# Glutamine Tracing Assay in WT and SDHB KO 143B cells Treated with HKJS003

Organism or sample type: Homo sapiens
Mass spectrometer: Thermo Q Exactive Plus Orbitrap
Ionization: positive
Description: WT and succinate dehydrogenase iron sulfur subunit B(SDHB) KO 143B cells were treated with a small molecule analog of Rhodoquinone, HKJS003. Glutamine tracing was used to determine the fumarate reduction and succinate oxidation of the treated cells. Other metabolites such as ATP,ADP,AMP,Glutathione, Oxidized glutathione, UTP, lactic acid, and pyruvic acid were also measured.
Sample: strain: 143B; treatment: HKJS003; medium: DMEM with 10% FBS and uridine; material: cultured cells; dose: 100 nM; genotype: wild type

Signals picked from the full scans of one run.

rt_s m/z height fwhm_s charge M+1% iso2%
222 532.412 2.4e4 23 - - -
224 134.060 3.7e5 6 - - -
224 178.116 6.0e4 15 - - -
224 208.133 3.9e4 61 - - -
224 533.443 3.8e4 77 - - -
224 393.298 3.6e4 45 - - -
224 363.311 2.7e4 13 - - -
224 143.155 2.7e4 12 - - -
224 170.129 2.4e4 20 - - -
225 120.056 8.7e4 15 - - -
225 207.018 5.8e4 115 - - -
225 93.045 3.9e4 20 - - -
225 117.066 3.3e4 33 - - -
225 150.128 2.8e4 9 - - -
225 373.121 2.4e4 20 - - -
227 560.471 8.8e4 136 - - -
227 483.409 3.8e4 76 - - -
227 395.356 3.3e4 19 - - -
227 175.090 3.1e4 16 - - -
227 782.568 3.0e4 25 - - -
227 167.118 3.0e4 9 - - -
227 148.087 2.9e4 17 - - -
228 244.155 5.2e4 28 - - -
228 170.152 4.4e4 13 - - -
228 369.428 3.6e4 54 - - -
228 789.619 3.2e4 25 - - -
230 170.091 1.4e5 16 - - -
230 274.055 1.0e5 13 - - -
230 265.109 6.0e4 17 - - -
230 119.086 5.3e4 71 - - -
230 515.413 5.0e4 84 - - -
230 122.060 4.5e4 25 - - -
230 178.036 3.8e4 52 - - -
230 163.098 3.7e4 32 - - -
230 134.071 3.7e4 26 - - -
230 680.481 3.5e4 19 - - -
230 251.201 3.3e4 42 - - -
230 149.060 3.1e4 29 - - -
230 194.154 2.3e4 13 - - -
231 124.076 3.0e5 16 - - -
231 196.078 2.8e5 13 1 11 -
231 195.081 8.5e4 14 - - -
231 347.141 7.8e4 10 - - -
231 124.040 7.2e4 19 - - -
231 527.435 4.4e4 64 - - -
231 590.427 3.6e4 26 - - -
231 571.461 3.4e4 44 - - -
231 182.118 3.2e4 12 - - -
231 206.190 3.0e4 17 - - -
231 520.334 2.7e4 22 - - -
231 273.059 2.6e4 9 - - -
233 171.078 1.9e5 16 - - -
233 113.071 1.1e5 31 - - -
233 105.111 6.2e4 16 - - -
233 126.103 5.2e4 139 - - -
233 106.066 4.8e4 19 - - -
233 82.066 4.5e4 46 - - -
233 106.087 4.4e4 62 - - -
233 138.055 4.3e4 64 - - -
233 91.095 3.8e4 15 - - -
233 473.305 3.0e4 26 - - -
233 234.185 2.9e4 7 - - -
233 611.185 2.8e4 33 - - -
233 257.150 2.6e4 12 - - -
233 121.088 2.5e4 9 - - -
234 128.954 3.5e5 58 - - -
234 105.045 1.1e5 12 - - -
234 118.091 4.7e4 42 - - -
234 165.102 4.0e4 81 - - -
234 148.994 3.6e4 35 - - -
236 170.096 1.6e5 14 - - -
236 229.155 1.1e5 32 - - -
236 170.065 8.9e4 7 - - -
236 170.069 8.2e4 14 - - -
236 170.100 6.0e4 14 - - -
236 206.118 5.2e4 28 - - -
236 154.990 5.1e4 72 - - -
236 774.635 3.8e4 9 - - -
236 385.178 3.7e4 48 - - -
236 140.069 2.7e4 46 - - -
236 200.165 2.4e4 12 - - -
237 170.154 4.3e4 22 - - -
237 209.165 3.0e4 20 - - -
237 343.132 2.7e4 16 - - -
237 412.189 2.5e4 20 - - -
237 205.086 2.5e4 13 - - -
238 126.055 3.4e4 35 - - -
238 240.102 3.3e4 15 - - -
238 220.170 2.8e4 7 - - -
240 144.928 1.2e5 61 - - -
240 167.082 6.6e4 28 - - -
240 332.141 5.4e4 17 - - -
240 236.073 3.9e4 32 - - -
240 84.045 3.7e4 128 - - -
240 101.116 3.7e4 110 - - -
240 251.185 3.0e4 36 - - -
241 150.113 4.7e5 20 1 8 -
241 162.055 1.2e5 15 - - -
241 151.062 1.1e5 17 - - -
241 169.069 1.1e5 16 - - -
241 357.147 7.3e4 67 - - -
241 230.248 6.7e4 32 - - -
241 468.390 4.1e4 125 - - -
241 283.104 3.9e4 25 - - -
241 212.118 3.4e4 12 - - -
241 78.956 3.4e4 51 - - -
241 373.121 3.3e4 16 - - -
241 168.946 2.7e4 16 - - -
243 237.171 1.1e5 20 - - -
243 104.037 4.2e4 96 - - -
243 280.163 3.0e4 28 - - -
243 212.033 2.7e4 22 - - -
243 156.150 2.6e4 12 - - -
243 644.494 2.4e4 10 - - -
244 85.029 6.5e4 22 - - -
244 74.095 5.3e4 13 - - -
244 169.061 2.4e4 10 - - -
246 156.999 9.4e4 12 - - -
246 113.035 5.0e4 15 - - -
246 246.152 4.9e4 36 - - -
246 663.454 3.6e4 86 - - -
246 168.139 3.3e4 47 - - -
246 523.601 3.1e4 84 - - -
246 124.059 2.8e4 30 - - -
246 122.081 2.5e4 12 - - -
246 185.165 2.4e4 19 - - -
247 269.161 7.9e4 30 - - -
247 107.967 6.4e4 106 - - -
247 193.002 4.2e4 55 - - -
247 121.088 4.2e4 25 - - -
247 483.409 3.5e4 25 - - -
247 283.122 3.5e4 15 - - -
249 158.081 3.3e4 30 - - -
249 165.102 2.8e4 12 - - -
249 772.620 2.4e4 13 - - -
249 237.185 2.4e4 16 - - -
250 371.163 4.9e4 100 - - -
252 140.069 5.6e4 42 - - -
252 300.290 2.6e4 19 - - -
253 159.100 3.6e4 39 - - -
253 214.099 3.1e4 9 - - -
253 141.051 3.1e4 26 - - -
253 680.481 2.9e4 17 - - -
254 373.247 1.7e5 49 - - -
254 172.043 5.9e4 29 - - -
254 271.095 5.8e4 16 - - -
254 177.139 2.7e4 13 - - -
254 164.120 2.6e4 15 - - -
256 251.077 1.1e5 16 - - -
256 590.426 3.2e4 26 - - -
256 304.300 2.9e4 13 - - -
256 223.169 2.9e4 17 - - -
256 198.113 2.6e4 12 - - -
256 282.054 2.3e4 13 - - -
257 137.046 1.5e5 15 - - -
257 269.101 9.1e4 17 - - -
257 273.059 5.1e4 13 - - -
257 508.343 3.6e4 55 - - -
257 186.149 3.0e4 29 - - -
259 197.129 7.9e4 25 - - -
259 239.981 5.9e4 13 - - -
259 192.986 4.7e4 9 - - -
259 188.130 3.1e4 17 - - -
259 203.103 2.6e4 13 - - -
260 266.080 7.6e4 16 - - -
260 257.113 7.0e4 16 - - -
260 228.196 3.9e4 61 - - -
260 101.060 2.4e4 13 - - -
262 140.038 9.8e4 19 - - -
262 219.134 6.1e4 27 - - -
262 152.107 3.6e4 61 - - -
262 523.601 2.8e4 9 - - -
263 267.174 3.7e5 20 1 14 -
263 260.072 2.6e5 22 1 14 -
263 88.022 2.0e5 25 - - -
263 130.164 5.5e4 30 - - -
263 98.023 5.4e4 12 - - -
263 118.091 4.7e4 29 - - -
263 227.164 4.4e4 32 - - -
263 556.442 3.7e4 14 - - -
263 258.108 3.6e4 10 - - -
263 117.066 3.0e4 17 - - -
263 286.064 2.6e4 7 - - -
265 134.027 2.6e5 17 - - -
265 220.101 1.3e5 22 - - -
265 132.066 6.9e4 30 - - -
265 140.071 6.6e4 19 - - -
265 222.149 4.0e4 13 - - -
265 231.080 3.9e4 29 - - -
265 227.201 2.9e4 13 - - -
266 224.112 2.4e5 20 - - -
266 463.209 9.0e4 10 - - -
266 515.413 4.3e4 19 - - -
266 365.207 4.2e4 93 - - -
266 215.103 3.5e4 17 - - -
266 374.251 3.1e4 13 - - -
266 180.138 2.9e4 29 - - -
267 112.051 1.9e5 17 - - -
267 220.084 1.0e5 20 - - -
267 72.045 7.9e4 29 - - -
